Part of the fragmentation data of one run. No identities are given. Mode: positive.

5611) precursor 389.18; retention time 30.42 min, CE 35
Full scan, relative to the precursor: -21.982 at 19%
226.873 (8), 241.071 (4), 253.245 (4), 269.060 (5), 299.123 (100), 322.693 (7), 329.239 (32), 341.360 (6), 359.371 (17), 360.973 (19), 371.158 (59)

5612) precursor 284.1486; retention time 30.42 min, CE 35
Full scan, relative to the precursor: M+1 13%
267.168 (100)

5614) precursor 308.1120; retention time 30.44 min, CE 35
145.984 (100), 290.114 (23)

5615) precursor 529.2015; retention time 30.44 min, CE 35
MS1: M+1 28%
315.306 (7), 332.270 (4), 350.196 (15), 368.270 (13), 391.185 (6), 503.898 (9), 511.534 (20), 512.371 (100)

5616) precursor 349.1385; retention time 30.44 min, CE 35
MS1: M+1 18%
217.131 (6), 218.139 (12), 332.205 (100)

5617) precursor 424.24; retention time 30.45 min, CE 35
262.207 (28), 304.230 (78), 305.324 (5), 358.351 (4), 370.305 (4), 406.322 (100), 407.420 (10), 415.428 (8)

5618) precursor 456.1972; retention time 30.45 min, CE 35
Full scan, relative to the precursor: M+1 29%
277.124 (5), 347.673 (4), 355.313 (6), 372.239 (29), 373.083 (28), 385.224 (17), 402.203 (33), 403.263 (17), 413.433 (5), 420.381 (19), 421.246 (44), 438.169 (100), 447.175 (9)

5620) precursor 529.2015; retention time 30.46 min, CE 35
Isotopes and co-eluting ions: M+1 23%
350.194 (8), 368.298 (5), 494.374 (12), 511.340 (12), 512.275 (100)

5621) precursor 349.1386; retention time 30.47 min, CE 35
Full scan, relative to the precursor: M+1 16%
217.033 (6), 218.068 (13), 332.115 (100)

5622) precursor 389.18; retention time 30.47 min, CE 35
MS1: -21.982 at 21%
227.137 (8), 269.165 (8), 274.275 (5), 289.309 (5), 299.128 (100), 300.120 (4), 313.798 (4), 329.344 (38), 352.730 (7), 353.348 (6), 359.287 (7), 371.119 (48), 379.759 (10)

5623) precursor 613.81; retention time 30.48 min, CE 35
247.160 (9), 433.316 (11), 434.418 (16), 452.128 (20), 482.230 (11), 488.220 (8), 493.526 (8), 532.659 (9), 553.321 (10), 578.359 (13), 591.252 (25), 595.587 (100), 596.437 (31), 604.286 (23)

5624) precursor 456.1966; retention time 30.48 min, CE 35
356.935 (5), 372.389 (16), 373.140 (22), 385.256 (30), 402.171 (20), 403.290 (14), 421.315 (32), 438.208 (100)

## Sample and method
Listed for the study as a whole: food metagenome, blank sample
Instrument: LTQ-FT (Thermo Fisher Scientific)
Sample: food: Honey; organism: food metagenome
Data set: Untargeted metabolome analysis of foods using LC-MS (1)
